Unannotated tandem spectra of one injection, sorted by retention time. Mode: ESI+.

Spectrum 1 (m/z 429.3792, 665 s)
# m/z	INTENSITY [%]
165.093	100
429.379	26
177.093	21
163.112	18
205.126	18
191.110	18
149.097	17
166.095	14
219.142	8
233.156	7
175.113	6
164.086	6
247.174	6
135.083	5

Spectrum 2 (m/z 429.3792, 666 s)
# m/z	INTENSITY [%]
165.093	100
177.091	16
205.124	15
429.379	15
163.114	12
191.108	12
164.085	10
219.138	10
149.098	9
166.097	6
175.116	5
135.080	4
137.098	4

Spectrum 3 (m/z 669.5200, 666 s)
# m/z	INTENSITY [%]
317.251	100
335.262	25
669.516	23
319.267	21
318.255	20
289.256	19
667.409	16
391.291	16
320.271	6
336.266	6
121.102	6
163.115	6
147.119	5
392.292	5

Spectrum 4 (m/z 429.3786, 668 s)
# m/z	INTENSITY [%]
165.092	100
164.085	16
205.125	16
429.379	12
177.093	12
191.109	12
166.097	11
163.113	9
149.097	9
219.140	6
137.097	5
175.114	4
233.156	4

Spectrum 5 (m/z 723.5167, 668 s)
# m/z	INTENSITY [%]
597.494	100
723.525	44
598.499	43
595.476	22
721.488	13
596.486	12
599.492	11
541.471	10
259.207	9
337.278	9
335.263	7
542.469	7
599.443	6
523.467	5

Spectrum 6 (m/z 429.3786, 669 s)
# m/z	INTENSITY [%]
165.092	100
164.085	19
205.124	15
177.093	13
166.096	12
191.109	11
163.113	10
429.379	9
149.097	9
219.140	6
137.097	6
175.113	4
233.156	4
136.090	3

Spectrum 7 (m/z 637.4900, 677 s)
# m/z	INTENSITY [%]
637.490	100
635.326	28
335.262	11
561.286	9
337.279	7
357.248	5

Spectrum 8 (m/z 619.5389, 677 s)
# m/z	INTENSITY [%]
540.014	100
341.310	63
335.262	56
558.027	39
477.997	39
261.224	37
475.999	22
393.976	18
455.995	18
413.982	16
336.266	16
415.978	14
541.016	12
561.298	11

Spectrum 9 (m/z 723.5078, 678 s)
# m/z	INTENSITY [%]
597.496	100
598.501	50
595.482	20
599.503	9
596.487	9
541.475	8
523.457	7
337.277	7
723.508	6
317.251	5
183.044	5
721.487	4
542.476	4
259.207	3

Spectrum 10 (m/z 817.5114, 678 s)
# m/z	INTENSITY [%]
799.502	100
673.492	88
691.501	81
817.510	71
148.998	61
800.507	48
674.489	39
692.508	35
636.602	25
654.611	16
801.512	14
693.508	13
637.611	11
317.249	11

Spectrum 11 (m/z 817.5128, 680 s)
# m/z	INTENSITY [%]
636.601	100
799.502	81
673.491	63
691.504	55
654.610	54
817.512	50
637.603	43
280.266	42
800.502	42
148.998	38
674.492	35
655.617	32
262.257	26
692.503	23

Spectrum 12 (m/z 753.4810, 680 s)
# m/z	INTENSITY [%]
625.453	100
751.463	73
627.468	72
753.477	57
626.458	44
629.485	40
628.472	28
630.491	15
148.999	14
631.500	11
567.451	10
607.439	9
443.258	9
568.452	7

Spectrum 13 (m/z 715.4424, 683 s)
# m/z	INTENSITY [%]
148.998	100
589.431	88
715.439	87
712.439	38
567.451	35
590.437	30
167.011	16
587.463	15
568.455	14
437.213	13
586.466	10
461.296	10
591.435	8
588.475	8

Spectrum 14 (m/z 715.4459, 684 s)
# m/z	INTENSITY [%]
148.999	100
715.441	82
589.433	80
590.434	38
567.453	36
712.449	33
373.241	16
587.475	14
121.101	12
588.472	11
593.464	10
313.280	10
568.448	10
617.469	9

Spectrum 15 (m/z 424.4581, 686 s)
# m/z	INTENSITY [%]
424.458	100
200.203	10
256.265	4
228.235	3
201.205	1
102.093	1
172.172	1
133.973	1
205.127	1

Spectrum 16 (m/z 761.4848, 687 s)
# m/z	INTENSITY [%]
635.472	100
761.484	70
636.481	43
148.999	31
637.483	21
758.576	20
571.479	18
745.493	17
759.465	16
619.482	16
633.459	15
639.471	10
759.578	9
620.484	8

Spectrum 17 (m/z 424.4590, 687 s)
# m/z	INTENSITY [%]
424.458	100
172.171	13
200.203	4
228.236	2
256.267	1
88.078	1
71.089	1

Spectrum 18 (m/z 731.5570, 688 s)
# m/z	INTENSITY [%]
731.555	100
475.311	13
419.282	11
605.484	6
603.470	6
291.200	5
729.580	5
313.275	5
355.229	4
476.320	4
728.559	4
727.984	4
719.480	3
611.479	3

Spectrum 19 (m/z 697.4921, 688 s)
# m/z	INTENSITY [%]
571.481	100
313.277	49
572.486	43
259.210	40
183.044	20
241.200	16
315.237	15
147.119	12
314.278	11
573.494	9
161.135	8
333.249	7
231.217	7
695.438	6

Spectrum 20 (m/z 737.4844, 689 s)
# m/z	INTENSITY [%]
719.475	100
148.999	91
593.466	87
611.476	72
720.478	57
737.487	46
594.462	34
613.489	34
612.480	29
571.485	25
735.462	15
614.496	13
179.145	12
463.231	11

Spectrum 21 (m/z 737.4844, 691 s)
# m/z	INTENSITY [%]
719.473	100
593.462	86
148.999	65
611.473	63
737.483	46
720.473	43
594.466	31
612.478	27
571.483	25
613.489	23
721.481	15
735.466	12
614.497	10
443.263	10

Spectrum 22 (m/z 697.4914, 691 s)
# m/z	INTENSITY [%]
571.482	100
313.277	47
572.485	44
259.209	37
315.237	28
241.198	24
314.283	13
183.044	12
573.490	11
333.248	10
161.133	9
147.120	8
260.211	7
175.149	7

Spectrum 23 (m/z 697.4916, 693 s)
# m/z	INTENSITY [%]
571.481	100
572.485	47
313.278	46
259.210	33
315.237	21
241.199	20
183.045	11
333.243	11
573.487	11
147.118	8
314.284	7
175.150	7
161.135	6
217.196	6

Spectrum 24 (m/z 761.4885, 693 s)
# m/z	INTENSITY [%]
635.474	100
761.482	66
636.476	44
759.467	43
571.480	39
149.000	30
637.480	25
745.489	24
619.477	15
633.456	15
572.484	13
313.276	12
639.469	12
746.492	9

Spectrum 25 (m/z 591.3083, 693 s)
# m/z	INTENSITY [%]
591.306	100
561.294	46
561.795	33
562.299	16
447.224	15
462.246	9
461.240	7
575.782	6
575.295	6
547.285	6
562.792	4
524.274	4
511.268	4
524.772	4

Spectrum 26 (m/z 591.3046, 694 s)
# m/z	INTENSITY [%]
591.307	100
561.293	56
561.797	46
447.227	25
562.297	21
462.245	11
448.227	9
575.294	8
461.240	8
511.262	6
533.262	6
313.279	5
459.225	5
547.275	5

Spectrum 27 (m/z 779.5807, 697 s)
# m/z	INTENSITY [%]
779.579	100
497.316	10
523.340	4
651.515	3
653.518	2
373.282	2
317.256	2
524.337	2
652.513	2
498.311	2

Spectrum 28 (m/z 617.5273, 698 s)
# m/z	INTENSITY [%]
617.522	100
540.019	76
614.492	46
599.518	40
337.282	37
455.991	30
335.260	25
477.998	24
339.299	21
615.504	21
263.240	19
313.283	14
476.003	13
558.024	13

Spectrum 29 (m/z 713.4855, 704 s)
# m/z	INTENSITY [%]
587.475	100
275.205	56
588.478	44
711.442	19
591.445	14
148.999	14
569.464	13
589.479	13
585.493	12
183.043	10
276.204	10
219.175	10
349.242	9
293.217	7

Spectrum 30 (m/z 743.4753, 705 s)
# m/z	INTENSITY [%]
148.999	100
743.474	96
617.463	89
618.466	39
595.483	31
596.487	15
465.243	14
167.011	10
614.492	9
619.480	9
597.488	5
615.499	5
483.251	5
635.469	4

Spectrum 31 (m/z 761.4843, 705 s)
# m/z	INTENSITY [%]
635.475	100
761.485	76
587.475	58
637.487	49
636.480	46
148.999	40
571.480	38
588.483	35
595.481	32
759.463	28
745.492	27
535.445	22
619.476	20
633.521	20

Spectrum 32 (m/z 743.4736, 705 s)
# m/z	INTENSITY [%]
148.999	100
617.463	85
743.473	83
618.467	34
595.480	32
465.244	17
596.483	12
167.009	10
619.472	7
635.472	5
466.245	4
615.504	4
121.102	4
614.496	3

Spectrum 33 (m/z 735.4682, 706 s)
# m/z	INTENSITY [%]
609.456	100
735.469	80
610.462	48
595.479	41
719.473	38
148.999	29
611.468	29
593.465	28
596.481	14
720.477	14
613.493	13
571.475	8
163.015	8
594.469	8

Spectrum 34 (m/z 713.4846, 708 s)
# m/z	INTENSITY [%]
587.476	100
585.494	53
275.203	45
711.439	44
588.479	44
586.498	25
327.292	22
219.177	21
589.485	20
148.999	17
259.208	16
183.042	16
591.443	15
131.089	12

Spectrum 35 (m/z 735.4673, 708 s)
# m/z	INTENSITY [%]
595.480	100
609.458	74
735.468	71
610.462	48
148.999	37
611.472	37
719.471	35
596.483	29
593.462	24
613.492	19
721.488	16
612.475	13
720.476	11
627.473	10

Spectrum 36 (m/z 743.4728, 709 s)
# m/z	INTENSITY [%]
148.999	100
743.472	84
617.462	82
618.466	37
595.480	29
465.244	17
596.485	15
167.009	11
619.470	6
635.471	5
121.102	5
483.256	4
466.248	4
597.484	4

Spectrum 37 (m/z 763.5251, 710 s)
# m/z	INTENSITY [%]
101.072	100
595.480	44
596.485	15
335.259	9
487.227	6
635.470	6
102.075	5
761.481	5
637.487	5
183.044	4
98.074	4
323.199	4
261.225	4
636.476	3

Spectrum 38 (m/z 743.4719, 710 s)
# m/z	INTENSITY [%]
148.999	100
743.472	81
617.461	79
618.466	37
595.480	31
465.244	19
596.483	15
167.009	10
619.469	7
466.247	5
483.254	4
261.225	4
635.474	4
597.485	4

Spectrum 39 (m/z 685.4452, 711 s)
# m/z	INTENSITY [%]
685.445	100
553.343	1

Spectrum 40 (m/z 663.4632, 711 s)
# m/z	INTENSITY [%]
495.273	100
551.335	83
607.401	44
496.276	36
439.208	34
552.339	31
608.404	25
663.462	19
440.211	11
497.281	7
383.149	6
553.346	6

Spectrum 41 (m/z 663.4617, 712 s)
# m/z	INTENSITY [%]
495.271	100
551.335	81
607.399	54
439.209	49
496.275	41
552.339	25
608.402	24
663.463	19
497.280	11
383.142	7
535.454	6
609.392	6
409.273	6
661.469	5

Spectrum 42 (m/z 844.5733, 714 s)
# m/z	INTENSITY [%]
124.088	100
595.480	80
125.084	33
596.481	32
123.092	17
597.481	7
844.571	5
121.102	5
335.265	5
627.507	4
126.081	4
261.220	3
183.042	3
109.102	3

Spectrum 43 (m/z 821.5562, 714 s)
# m/z	INTENSITY [%]
101.072	100
775.497	23
649.490	14
776.504	9
595.486	8
801.520	7
148.998	7
596.479	6
818.516	5
102.074	5
692.503	5
802.514	5
653.527	5
667.486	5

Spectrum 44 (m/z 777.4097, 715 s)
# m/z	INTENSITY [%]
595.479	100
596.483	30
335.154	23
279.092	14
225.043	14
317.250	9
335.262	9
189.006	9
243.055	8
261.225	7
337.150	6
135.118	6
315.234	6
336.159	6

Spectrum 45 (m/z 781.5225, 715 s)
# m/z	INTENSITY [%]
595.480	100
596.483	38
335.263	11
597.482	9
657.403	8
261.224	8
337.154	6
135.117	5
183.042	5
121.103	4
335.155	4
336.157	4
227.039	4
317.249	4

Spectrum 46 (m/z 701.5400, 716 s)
# m/z	INTENSITY [%]
701.540	100
573.493	29
313.277	14
445.296	11
572.481	10
357.244	10
389.267	9
574.500	8
698.966	7
317.253	7
698.446	7
261.219	6
135.116	4
575.496	4

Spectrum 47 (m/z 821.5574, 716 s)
# m/z	INTENSITY [%]
101.072	100
775.497	23
595.483	15
776.503	12
649.496	12
148.996	9
102.074	8
693.514	6
801.517	6
692.498	6
807.514	5
819.527	5
596.483	5
627.496	5

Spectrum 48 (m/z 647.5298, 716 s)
# m/z	INTENSITY [%]
317.251	100
318.255	31
313.277	24
647.526	20
289.254	17
391.285	9
163.112	7
151.145	6
165.128	5
290.259	5
314.284	5

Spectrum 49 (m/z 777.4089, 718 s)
# m/z	INTENSITY [%]
595.478	100
596.486	34
335.155	31
225.045	20
279.089	19
337.149	14
189.008	9
227.041	8
243.054	8
335.258	8
336.158	7
261.224	7
333.139	6
203.024	5

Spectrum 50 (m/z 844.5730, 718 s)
# m/z	INTENSITY [%]
124.087	100
595.479	66
596.484	33
125.083	32
123.093	16
597.486	6
261.223	5
135.117	4
335.262	4
183.042	4

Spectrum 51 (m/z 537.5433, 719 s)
# m/z	INTENSITY [%]
282.282	100
283.285	22
299.309	19
281.298	13
300.313	4
537.543	3

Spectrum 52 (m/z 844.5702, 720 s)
# m/z	INTENSITY [%]
124.087	100
595.479	72
125.084	41
596.484	36
123.093	14
597.487	8
620.440	6
261.221	6
844.582	6
126.064	4
335.265	4
465.245	4
183.042	3
621.443	3

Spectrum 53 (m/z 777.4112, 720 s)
# m/z	INTENSITY [%]
595.479	100
335.156	31
596.480	29
225.044	20
337.151	16
279.092	16
189.009	13
335.257	9
121.102	9
203.020	8
183.044	8
281.094	8
261.224	8
227.040	7

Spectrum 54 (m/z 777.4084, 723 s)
# m/z	INTENSITY [%]
595.480	100
335.155	33
596.484	22
279.093	17
225.043	17
189.007	11
337.151	11
227.041	11
336.157	10
281.090	8
203.025	8
243.054	7
653.520	5
191.002	5

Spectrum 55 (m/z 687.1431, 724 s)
# m/z	INTENSITY [%]
687.141	100
685.443	12
380.255	5
679.464	4

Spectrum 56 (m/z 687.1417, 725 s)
# m/z	INTENSITY [%]
687.143	100
685.449	10
496.339	5

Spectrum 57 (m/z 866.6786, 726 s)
# m/z	INTENSITY [%]
866.679	100
595.477	6
593.287	3
149.082	3
148.082	3
863.494	2
151.095	2
596.487	2

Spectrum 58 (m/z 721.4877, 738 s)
# m/z	INTENSITY [%]
595.478	100
596.481	44
335.260	18
261.224	13
121.103	8
135.118	8
597.485	7
183.043	6
107.086	6
317.250	6
336.265	5
149.133	5
95.087	4
147.117	4

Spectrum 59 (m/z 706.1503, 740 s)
# m/z	INTENSITY [%]
706.154	100
703.612	18
641.521	9
702.608	8
704.556	4

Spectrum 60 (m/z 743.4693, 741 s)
# m/z	INTENSITY [%]
148.998	100
617.460	80
743.469	78
618.463	36
595.478	31
465.242	18
596.480	13
167.009	10
619.466	8
466.245	5
635.472	5
121.102	4
483.252	4
597.482	3

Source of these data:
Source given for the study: food metagenome
Instrument: maXis
Method: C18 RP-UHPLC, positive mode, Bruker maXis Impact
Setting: food
Extract: ethanol
Material: Garden Broccoli from heirloom seeds
Food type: Broccoli_raw
Data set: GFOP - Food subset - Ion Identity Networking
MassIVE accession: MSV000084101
